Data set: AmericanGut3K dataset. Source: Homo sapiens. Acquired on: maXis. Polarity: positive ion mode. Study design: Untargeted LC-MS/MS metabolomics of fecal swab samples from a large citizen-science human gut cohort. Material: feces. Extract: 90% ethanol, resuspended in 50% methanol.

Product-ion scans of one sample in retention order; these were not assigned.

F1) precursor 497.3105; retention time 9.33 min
strong (>30%): 98.9833 435.3608 494.5671 495.5683
medium (5-30%): 87.0455 100.9917 116.9957 152.0436 219.2267 255.2294 255.9636 262.8069 267.1688 268.1823 354.3206 431.3411 435.8587 436.3582 437.2304 445.8472 453.3311 457.3484 463.1293 472.3552 478.4942 489.7908 494.8205 497.3141

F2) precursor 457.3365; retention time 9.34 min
strong (>30%): 457.3430
medium (5-30%): 133.0843 139.1102 139.1453 172.0209 178.0054 191.0685 203.0639 219.1762 239.1095 256.2681 283.1522 294.2503 372.2436 453.3343 455.3424
weak (<5%): 146.0984 188.0414 190.1591 217.1942 228.2328 243.1230 316.1835 367.3161 399.3012 411.2733 454.3377 454.4478

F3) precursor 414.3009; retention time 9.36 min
strong (>30%): 85.1001 109.1013 119.0854 133.1027 136.1186 140.0769 145.1029 149.0861 151.0739 157.1052 163.1403 189.1348 190.0926 191.1053 201.1630 213.1642 215.1794 229.1934 243.2081 252.1593 311.1551 321.2607 352.2108 392.8036 395.3554 412.2730 412.3656 412.4141

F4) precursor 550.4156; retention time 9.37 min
strong (>30%): 99.0812 131.0836 133.1011 143.0911 179.1892 181.0972 297.3464 548.3540 550.4188
medium (5-30%): 95.0860 98.9854 123.1200 129.0666 165.0953 172.1336 188.1078 205.1598 239.1796 282.2820 298.3470 300.9937 329.2199 382.9417 459.3525 493.9997 494.5551 536.4623 547.5013

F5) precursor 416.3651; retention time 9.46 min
strong (>30%): 151.0761 416.3646
medium (5-30%): 150.0686 152.0794 177.0931 191.1069 414.3016
weak (<5%): 76.0415 99.1173 122.0739 123.0772 131.0871 137.0616 158.1310 160.1233 163.0699 163.1516 164.0871 165.0851 175.1130 187.1194 192.1077 205.1206 239.1750 339.2741 341.2895 414.3374 414.3996

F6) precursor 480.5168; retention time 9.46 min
strong (>30%): 480.5168
medium (5-30%): 87.0441 98.9839 193.0988 228.2377 256.2602 280.2654
weak (<5%): 81.0673 124.9365 149.0683 179.0986 182.9950 211.1573 240.2637 253.0033 377.2228 384.1853 421.1987 436.3611 437.3417 438.3636 459.4113 461.3819 465.2792 467.3759 468.1938 478.0872

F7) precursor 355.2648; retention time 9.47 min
strong (>30%): 355.2654
medium (5-30%): 85.1053 111.0766 147.0812 148.1214 149.1365 153.0936 155.1134 173.1351 181.1242 184.1187 195.1199 199.1465 215.1761 229.1899 232.1046 239.1812 259.1704 261.1858 262.1930 267.1456 293.2866 309.2421 333.1549 336.2953 337.3146 338.3396 353.3296

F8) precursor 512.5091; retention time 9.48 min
strong (>30%): 133.0846 252.2706 494.4926 512.5052
medium (5-30%): 81.0337 81.0653 95.0822 96.0868 115.0740 117.0859 171.1373 195.1243 228.2338 242.2441 255.2267 263.1804 270.2793 280.2946 330.1268 340.0453 381.3339 469.3425 493.3875 495.4990 496.4981 498.4944 509.5429 510.3999

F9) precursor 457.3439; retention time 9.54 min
strong (>30%): 457.3450
medium (5-30%): 83.0857 109.1012 115.0529 133.0859 176.9921 190.1224 223.0631 373.3558 387.2344 439.4465 454.2958 455.1805 455.2432 455.3406
weak (<5%): 85.0252 155.0193 339.2720 412.1971

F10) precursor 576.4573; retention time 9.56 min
strong (>30%): 576.4640
medium (5-30%): 87.0425 118.0937 139.0846 146.0705 155.1090 195.1145 214.9260 229.1409 234.9302 241.1620 241.9821 244.2076 245.1235 262.2068 292.2214 324.2892 327.0912 354.2371 411.2758 527.3490 532.3269 566.3966 573.3587 573.4573 574.3970 574.5001 574.5379

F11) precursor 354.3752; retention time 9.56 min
strong (>30%): 354.3761
medium (5-30%): 97.1027 102.0908 109.1009 111.0787 123.1169 145.1042 147.1177 151.1480 155.1673 161.0606 165.1646 166.1339 170.1598 182.1537 193.1546 197.0136 200.1510 228.1894 259.1677 273.1823 308.3088 317.2893 335.1721 335.2986 336.3041 352.2110 352.3411

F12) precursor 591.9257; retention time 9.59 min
strong (>30%): 115.0760 227.1975 256.2338 283.2645 310.3107 433.2928 563.3589 589.3674 589.4329 591.9253
medium (5-30%): 117.0895 154.1209 165.0879 165.1687 212.2099 285.0036 303.1909 311.3164 317.9468 347.1413 443.3736 461.9485 566.3170 568.9245 574.2458 588.8207 589.5620 590.4167

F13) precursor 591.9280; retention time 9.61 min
strong (>30%): 227.1976 255.2284 283.2606 310.3093 589.4028 590.4014 591.9302
medium (5-30%): 81.0337 98.9841 121.0983 183.1055 217.1803 218.1504 234.8294 281.2486 297.0876 313.3246 329.2208 335.1313 377.2079 427.3015 436.1906 485.3039 510.4323 583.4105 589.3317 589.5422 590.0604

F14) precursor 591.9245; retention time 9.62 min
strong (>30%): 227.2023 255.2338 283.2695 589.4374 591.9332
medium (5-30%): 137.0636 144.0788 158.1195 173.1539 261.2336 263.1902 271.9998 309.2817 313.2832 333.2329 339.3571 377.2066 394.2596 425.3683 435.3578 531.2598 532.4072 534.5401 553.3920 570.2232 588.5439 588.9182 589.3831

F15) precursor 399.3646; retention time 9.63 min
strong (>30%): 97.0632 399.3681
medium (5-30%): 83.0508 83.0855 90.0626 101.0611 101.0953 109.0693 143.0087 161.1348 177.1294 199.0707 217.1568 231.0310 232.1787 233.1357 241.2033 255.1706 256.1736 281.2881 296.2961 299.1544 300.1692 312.1791 325.2980 327.1964 343.1254 397.4294

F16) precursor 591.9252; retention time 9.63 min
strong (>30%): 93.0718 95.0890 101.0990 146.1124 162.1203 227.2032 235.1613 243.1506 255.2360 264.2645 266.1807 283.2586 310.3083 311.3052 331.1775 338.3549 339.3180 353.3129 365.7584 425.8156 450.2779 543.0761 551.3068 556.4577 589.3036 589.3618 589.4257 589.4668

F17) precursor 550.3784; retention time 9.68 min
strong (>30%): 298.3445 547.3663 550.3770
medium (5-30%): 87.0440 95.0817 125.1316 133.9681 139.0780 171.1338 177.1591 195.1234 235.1679 236.2376 250.2562 255.2243 268.3001 268.9820 275.1834 318.6796 323.1512 349.2494 415.2243 521.4640 545.3056 546.4197 547.4011 548.4571 548.6096

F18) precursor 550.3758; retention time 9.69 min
strong (>30%): 283.2664 298.3482 299.3455 550.3769
medium (5-30%): 87.0441 117.0964 133.0876 137.1109 175.1513 198.1263 210.1820 223.0260 226.1429 269.2757 272.2162 290.9719 292.0854 311.3009 460.3727 465.4983 479.3188 510.6169 521.5328 530.3414 547.3436 547.5527 548.5127 548.6169

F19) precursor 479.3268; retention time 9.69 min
strong (>30%): 98.9838 479.3228
medium (5-30%): 85.0266 85.1013 107.0830 116.9939 133.0842 135.1150 142.9381 175.1330 228.2306 247.9312 267.1727 311.1357 342.2047 377.3715 393.0792 419.2298 420.2460 421.1887 435.3621 436.3842 439.4014 441.8102 465.3904 476.3234 477.3515
weak (<5%): 246.2274

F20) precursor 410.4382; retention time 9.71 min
strong (>30%): 410.4407
medium (5-30%): 95.0859 147.0772 148.1186 157.0981 167.0178 186.1957 219.2007 257.0863 267.0086 310.3208 314.1150 349.1799 353.3311 365.1559 368.4069 377.2735 387.9824 390.8687 392.3244 408.2022
weak (<5%): 206.9422

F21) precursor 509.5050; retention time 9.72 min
strong (>30%): 254.2462 255.2498 282.2784 509.5099
medium (5-30%): 85.0267 95.0895 113.1291 131.0831 189.1652 225.2359 226.2148 243.8789 250.1535 253.2624 267.2227 271.2731 281.2991 283.2827 284.2789 291.3062 298.2808 299.3053 300.3040 310.3120 338.9022 453.8639 491.7110 507.3283

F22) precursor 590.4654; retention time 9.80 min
strong (>30%): 590.4733
medium (5-30%): 86.0626 217.1088 223.0298 227.2025 233.1317 299.0596 307.1325 324.3358 349.1081 367.1853 434.3039 435.3629 452.7962 531.3749 543.1632 549.0049 587.4146 587.5000 587.5496 588.3925 588.5566 588.8976
weak (<5%): 125.0926 204.1316 215.0561 539.8723 542.9514

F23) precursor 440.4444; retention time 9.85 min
strong (>30%): 438.4989 440.4492
medium (5-30%): 98.9835 123.1189 135.0807 222.0677 223.0486 226.1777 238.1135 250.0257 275.0082 314.0292 330.3061 340.1660 376.0276 385.1243 402.3688 422.3549 438.2364 438.2752 438.4033
weak (<5%): 87.0444 153.1272 203.1600 251.9809 268.0927 358.1498 385.1781

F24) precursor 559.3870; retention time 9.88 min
strong (>30%): 559.3885
medium (5-30%): 87.0436 115.9602 123.1178 125.0896 130.9787 142.0011 147.0858 199.1714 237.1074 266.2811 284.2851 311.2928 346.2928 417.3771 431.3433 457.2801 515.3282 517.1245 538.5211 539.5189 556.3591 556.4312 556.5330 556.8885 557.3840 557.4337 557.5328

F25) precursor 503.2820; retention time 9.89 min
strong (>30%): 503.2823
medium (5-30%): 277.0822 437.9609 457.2744 475.4185 500.3897 501.3735
weak (<5%): 121.0250 165.0925 177.0351 194.0079 264.2672 275.0563 327.1647 384.0896 394.6762 440.1567 460.1628 461.6580 483.1805 485.3482 500.4479 501.2969

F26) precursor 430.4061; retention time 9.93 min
strong (>30%): 430.4069
medium (5-30%): 98.9814 123.1182 135.0807 137.0629 143.1274 147.1184 149.0201 161.1180 165.0929 168.1405 173.1354 174.0657 177.0892 177.1676 187.1469 187.9873 213.0135 261.1859 277.1742 311.2955 318.2227 329.2346 336.3209 375.2942 415.2528 428.3126 428.3469

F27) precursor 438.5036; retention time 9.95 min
strong (>30%): 98.9843 116.9949 438.5025
medium (5-30%): 80.9746 85.1040 88.0470 89.0603 100.1197 100.9859 124.0840 140.1086 142.9674 165.1612 168.0346 172.0265 187.0105 192.1291 195.1716 203.1296 239.1424 252.0984 267.1796 281.1479 321.1500 322.1310 371.1627 380.2080 436.3373

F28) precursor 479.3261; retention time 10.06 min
strong (>30%): 479.3244
medium (5-30%): 89.0601 98.9803 108.0722 116.9936 121.0991 133.0872 239.2327 243.0734 266.1688 267.1689 291.1785 311.1308 359.2173 365.0899 436.3665 459.2771 460.2899 476.2880 477.3190 477.4254
weak (<5%): 337.3444 419.2982

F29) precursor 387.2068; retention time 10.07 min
strong (>30%): 341.1899 385.2579
medium (5-30%): 113.0971 162.9992 163.0946 166.0448 205.1553 218.0845 223.0641 278.0475 304.1366 320.9747 322.0805 339.3443 342.1852 345.9073 357.1784 371.2144 372.2250 376.1759 379.8261

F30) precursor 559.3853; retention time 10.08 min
strong (>30%): 559.3820
medium (5-30%): 87.0436 99.1152 124.0868 182.0699 186.1212 223.0878 291.2294 411.2084 411.2726 515.3224 556.3686 556.8865 557.3687 557.5424
weak (<5%): 205.1229 210.1861 227.2044 231.1391 300.2611 302.0472 312.3011 326.0847 332.2618 373.1105 474.2649 512.4756 557.3141
